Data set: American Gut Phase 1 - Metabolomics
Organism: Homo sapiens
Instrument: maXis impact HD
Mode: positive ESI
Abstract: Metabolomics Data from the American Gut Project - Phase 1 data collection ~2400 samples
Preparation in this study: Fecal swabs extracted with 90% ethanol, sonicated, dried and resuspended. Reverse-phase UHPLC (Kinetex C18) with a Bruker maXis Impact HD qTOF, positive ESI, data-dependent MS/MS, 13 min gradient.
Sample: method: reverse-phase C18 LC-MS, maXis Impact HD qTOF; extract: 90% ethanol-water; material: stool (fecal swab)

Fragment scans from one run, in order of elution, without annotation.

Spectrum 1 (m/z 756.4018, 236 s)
Large (over 20%): m/z 193.0487 756.4030
Small (up to 20%): m/z 87.0437 89.0602 131.0720 133.0850 149.0241 194.0510 206.1093 210.1111 221.1316 235.1154 237.0751 293.1281 307.1180 317.1772 325.1270 415.2556 689.8599 739.3681 740.3740 754.4461

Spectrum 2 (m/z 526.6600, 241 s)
Large (over 20%): m/z 89.0591 133.0850 155.0982 177.1115 221.1381
Small (up to 20%): m/z 80.0539 87.0416 102.0678 124.0809 134.0887 146.0943 166.0897 188.1033 190.1190 199.1256 210.1169 211.1454 232.1311 243.1500 265.1600 412.2840 430.2999

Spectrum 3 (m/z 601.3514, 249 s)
Large (over 20%): m/z 485.3730 503.3836 504.3865
Small (up to 20%): m/z 129.1037 130.0837 133.0863 147.1133 159.1183 211.1485 221.1370 239.1761 321.2563 339.2691 486.3801 487.3881 503.3144 505.3896 521.3953

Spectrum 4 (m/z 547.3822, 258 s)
Large (over 20%): m/z 547.3853
Small (up to 20%): m/z 133.0885 144.0799 158.0947 168.0796 169.1052 175.1202 177.1105 188.0704 199.1216 271.1436 393.2081 411.2219 413.2410 429.2349 432.3166 451.2968 503.3158 509.1851 527.1873 545.2060 545.3091

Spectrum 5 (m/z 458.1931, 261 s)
Large (over 20%): m/z 309.0888 440.1862 458.1891
Small (up to 20%): m/z 147.1153 182.0595 195.0572 209.0710 211.0982 227.0806 237.0642 281.0882 291.0734 299.1045 310.0876 327.0989 345.1055 350.1457 401.3065 401.3507 412.1912 441.1913 456.3125

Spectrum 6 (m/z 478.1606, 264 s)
Large (over 20%): m/z 257.0700 303.1165 478.1616
Small (up to 20%): m/z 175.1200 187.1084 199.1598 229.0778 247.0829 258.0724 273.1925 274.0727 275.0835 282.1606 319.1209 321.1244 328.2110 345.2122 346.2112 349.1207 350.1199 356.2581 476.2999

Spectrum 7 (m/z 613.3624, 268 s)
Large (over 20%): m/z 80.0545 89.0582 102.0658 124.0835 133.0834 159.1143 177.1145 199.1290 403.3160 515.3930 516.3948
Small (up to 20%): m/z 87.0461 111.0747 117.0947 146.0947 155.0967 158.0917 175.1195 221.1384 243.1529 276.1537 517.3989

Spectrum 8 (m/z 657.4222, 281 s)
Large (over 20%): m/z 165.0896 166.0926
Small (up to 20%): m/z 80.0534 89.0583 102.0676 124.0838 133.0845 137.0957 155.0987 175.0964 177.1087 204.0851 205.1213 212.1367 222.1423 243.1497 330.3372 345.2790 375.1940 427.3561 428.3588 585.3803

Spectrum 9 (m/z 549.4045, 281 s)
Large (over 20%): m/z 549.4001
Small (up to 20%): m/z 89.0591 102.0684 124.0843 158.0903 175.1178 177.1161 201.1671 231.1099 357.2898 395.2218 396.2231 413.2411 431.2446 496.3455 511.1859 511.2076 529.2133 530.2158 532.4005 547.2233 547.3050

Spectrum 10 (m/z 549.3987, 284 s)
Large (over 20%): m/z 549.4052
Small (up to 20%): m/z 89.0582 102.0640 116.0691 133.0885 147.1169 158.0897 168.1076 175.1158 176.1292 177.1097 235.7962 308.1969 356.3044 398.7008 413.2477 425.6785 529.2040 531.3872 544.3149 546.3573 547.3953

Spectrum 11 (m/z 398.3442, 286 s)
Large (over 20%): m/z 285.0865 398.3407
Small (up to 20%): m/z 85.0638 109.1010 138.0837 145.0931 148.0788 159.1117 198.0237 213.0727 241.1443 254.2140 255.1923 257.0916 263.1514 266.2152 285.0349 287.1546 301.0941 311.2001 396.1559 396.2396

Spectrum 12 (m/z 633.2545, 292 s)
Large (over 20%): m/z 299.1374 633.2562
Small (up to 20%): m/z 133.0833 147.0644 190.1131 199.0536 224.0556 234.9457 258.1799 271.1441 283.1087 284.1160 299.1034 300.1476 301.1180 306.8870 327.1282 383.3224 411.1918 420.3524 509.1781 631.3561
